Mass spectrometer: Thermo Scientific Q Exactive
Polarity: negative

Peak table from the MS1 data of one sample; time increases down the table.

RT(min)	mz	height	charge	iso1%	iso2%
7.17	221.067	2.9e4	-	-	-
7.18	146.102	3.6e4	-	-	-
7.20	193.035	1.9e5	-	-	-
7.20	99.009	1.5e5	-	-	-
7.22	166.014	3.0e5	-	-	-
7.22	122.025	1.6e5	-	-	-
7.22	123.858	1.1e5	-	-	-
7.22	83.001	5.1e4	-	-	-
7.22	240.081	4.4e4	-	-	-
7.22	120.987	2.9e4	-	-	-
7.23	129.019	3.1e5	-	-	-
7.23	212.093	9.4e4	-	-	-
7.23	228.932	2.9e4	-	-	-
7.24	117.060	4.6e4	-	-	-
7.25	140.964	3.3e5	-	-	-
7.28	784.149	3.0e4	-	-	-
7.30	162.960	3.6e4	-	-	-
7.30	145.990	3.6e4	-	-	-
7.31	245.845	9.7e4	-	-	-
7.32	224.803	2.7e5	-	-	-
7.32	226.801	1.4e5	-	-	-
7.32	143.035	4.6e4	-	-	-
7.33	123.858	1.3e5	-	-	-
7.33	125.854	1.0e5	-	-	-
7.35	157.871	1.0e5	-	-	-
7.35	83.050	3.8e4	-	-	-
7.36	238.877	7.7e4	-	-	-
7.36	172.961	3.5e4	-	-	-
7.37	157.872	1.6e5	-	-	-
7.38	225.796	2.4e5	-	-	-
7.38	227.794	5.1e4	-	-	-
7.38	123.989	4.2e4	-	-	-
7.38	355.995	3.8e4	-	-	-
7.39	123.947	9.5e4	-	-	-
7.39	125.946	7.5e4	-	-	-
7.40	312.172	3.4e4	-	-	-
7.43	124.899	4.1e4	-	-	-
7.44	146.103	1.3e5	-	-	-
7.44	133.064	1.2e5	-	-	-
7.44	216.830	1.0e5	-	-	-
7.44	159.869	6.9e4	-	-	-
7.44	182.009	4.9e4	-	-	-
7.45	250.031	2.9e5	-	-	-
7.45	150.921	1.5e5	-	-	-
7.45	145.990	1.3e5	-	-	-
7.45	87.045	9.4e4	-	-	-
7.46	132.965	1.3e5	-	-	-
7.46	273.992	3.6e4	-	-	-
7.46	305.904	3.0e4	-	-	-
7.47	140.963	2.8e5	-	-	-
7.47	332.034	6.5e4	-	-	-
7.47	97.994	5.0e4	-	-	-
7.47	171.848	4.9e4	-	-	-
7.47	103.025	3.6e4	-	-	-
7.47	159.030	3.6e4	-	-	-
7.47	253.005	3.6e4	-	-	-
7.47	132.038	3.2e4	-	-	-
7.48	125.945	1.0e5	-	-	-
7.48	144.030	4.6e4	-	-	-
7.48	244.014	3.1e4	-	-	-
7.48	121.072	3.1e4	-	-	-
7.49	228.049	2.3e5	1	10	-
7.49	288.120	9.2e4	-	-	-
7.49	167.852	9.0e4	-	-	-
7.50	231.023	2.1e5	-	-	-
7.50	315.081	1.6e5	-	-	-
7.50	337.063	1.1e5	-	-	-
7.50	359.045	1.0e5	-	-	-
7.50	290.023	5.9e4	-	-	-
7.50	266.005	3.1e4	-	-	-
7.51	497.094	6.0e4	-	-	-
7.51	519.075	4.1e4	-	-	-
7.51	475.111	4.0e4	-	-	-
7.52	100.040	3.8e4	-	-	-
7.55	133.063	2.3e5	-	-	-
7.55	211.134	3.2e4	-	-	-
7.55	366.990	3.1e4	-	-	-
7.55	541.057	2.9e4	-	-	-
7.58	321.087	1.1e5	-	-	-
7.58	97.994	4.7e4	-	-	-
7.58	173.057	3.2e4	-	-	-
7.59	353.149	4.5e4	-	-	-
7.59	344.032	3.1e4	-	-	-
7.60	136.024	1.0e5	-	-	-
7.60	206.058	4.0e4	-	-	-
7.60	120.987	3.0e4	-	-	-
7.60	248.973	2.8e4	-	-	-
7.60	133.033	2.8e4	-	-	-
7.61	123.858	1.0e5	-	-	-
7.61	125.855	7.7e4	-	-	-
7.61	83.001	5.1e4	-	-	-
7.62	236.988	5.4e4	-	-	-
7.62	224.068	3.2e4	-	-	-
7.63	272.089	1.2e5	-	-	-
7.63	159.011	6.2e4	-	-	-
7.63	413.170	5.3e4	-	-	-
7.64	136.024	1.2e5	-	-	-
7.64	304.061	6.8e4	-	-	-
7.64	413.124	4.9e4	-	-	-
7.64	279.035	4.5e4	-	-	-
7.65	122.025	9.1e4	-	-	-
7.65	307.074	4.7e4	-	-	-
7.65	635.142	3.3e4	-	-	-
7.65	217.992	3.2e4	-	-	-
7.66	79.957	1.1e5	-	-	-
7.66	100.004	6.8e4	-	-	-
7.66	142.023	3.2e4	-	-	-
7.67	71.014	2.1e5	-	-	-
7.67	350.040	1.4e5	1	14	-
7.67	95.952	7.5e4	-	-	-
7.67	306.248	5.8e4	-	-	-
7.67	372.022	5.6e4	-	-	-
7.67	125.950	3.8e4	-	-	-
7.67	679.106	2.9e4	-	-	-
7.68	72.993	1.1e5	-	-	-
7.68	307.076	4.2e4	-	-	-
7.68	335.171	3.3e4	-	-	-
7.69	410.062	6.8e4	1	28	-
7.69	432.043	5.4e4	-	-	-
7.69	105.961	4.5e4	-	-	-
7.69	309.076	3.5e4	-	-	-
7.70	111.947	3.5e4	-	-	-
7.71	132.965	3.3e5	-	-	-
7.72	410.563	3.2e4	-	-	-
7.73	136.024	9.1e4	-	-	-
7.74	247.971	5.9e4	-	-	-
7.75	156.998	5.9e4	-	-	-
7.76	214.033	2.9e4	-	-	-
7.77	133.064	3.1e5	-	-	-
7.77	88.040	1.4e5	-	-	-
7.77	125.945	7.3e4	-	-	-
7.77	306.249	3.3e4	-	-	-
7.77	118.005	2.9e4	-	-	-
7.78	136.024	7.6e4	-	-	-
7.78	236.015	4.6e4	-	-	-
7.78	403.556	4.3e4	-	-	-
7.79	132.966	2.2e5	-	-	-
7.80	83.050	3.5e4	-	-	-
7.81	133.033	5.9e4	-	-	-
7.82	267.066	3.1e4	-	-	-
7.83	141.070	2.6e5	-	-	-
7.83	133.063	1.2e5	-	-	-
7.86	125.855	7.0e4	-	-	-
7.90	123.858	9.4e4	-	-	-
7.93	145.971	2.8e4	-	-	-
7.94	142.051	4.6e4	-	-	-
7.94	124.984	3.1e4	-	-	-
7.95	141.071	3.0e5	-	-	-
7.96	141.070	3.3e5	-	-	-
7.96	121.072	2.9e4	-	-	-
7.98	182.044	5.1e4	-	-	-
7.99	132.965	1.0e5	-	-	-
8.03	310.935	4.3e4	-	-	-
8.04	123.858	1.0e5	-	-	-
8.06	286.974	7.7e4	-	-	-
8.13	140.964	3.3e5	-	-	-
8.14	270.942	6.9e4	-	-	-
8.14	228.932	4.9e4	-	-	-
8.14	352.946	3.2e4	-	-	-
8.15	143.991	1.5e5	-	-	-
8.15	217.108	3.7e4	-	-	-
8.15	104.007	3.0e4	-	-	-
8.17	294.904	3.1e4	-	-	-
8.18	169.850	1.2e5	-	-	-
8.20	242.176	8.3e4	-	-	-
8.20	162.960	6.6e4	-	-	-
8.20	227.794	5.2e4	-	-	-
8.22	204.971	1.6e5	-	-	-
8.22	273.134	4.9e4	-	-	-
8.22	176.817	4.8e4	-	-	-
8.23	123.947	1.2e5	-	-	-
8.23	125.946	7.8e4	-	-	-
8.23	83.049	5.0e4	-	-	-
8.23	175.036	2.9e4	-	-	-
8.24	132.966	6.8e4	-	-	-
8.25	123.858	1.2e5	-	-	-
8.25	125.854	8.8e4	-	-	-
8.25	83.001	5.9e4	-	-	-
8.27	140.963	2.8e5	1	6	-
8.27	413.124	7.4e4	-	-	-
8.28	122.033	2.1e5	-	-	-
8.28	206.058	5.0e4	-	-	-
8.28	261.134	2.9e4	-	-	-
8.29	84.028	1.5e5	-	-	-
8.29	123.946	1.2e5	-	-	-
8.29	125.945	9.1e4	-	-	-
8.29	83.049	6.0e4	-	-	-
8.31	403.556	1.7e5	2	34	-
8.31	246.981	1.6e5	-	-	-
8.31	304.115	1.1e5	1	18	-
8.32	382.550	1.2e5	2	25	-
8.32	247.843	1.1e5	-	-	-
8.32	122.025	6.6e4	-	-	-
8.32	219.563	5.1e4	-	-	-
8.33	225.796	2.0e5	-	-	-
8.33	289.129	4.0e4	-	-	-
8.33	172.961	3.6e4	-	-	-
8.33	345.016	3.4e4	-	-	-
8.34	217.108	4.9e4	-	-	-
8.35	125.855	8.8e4	-	-	-
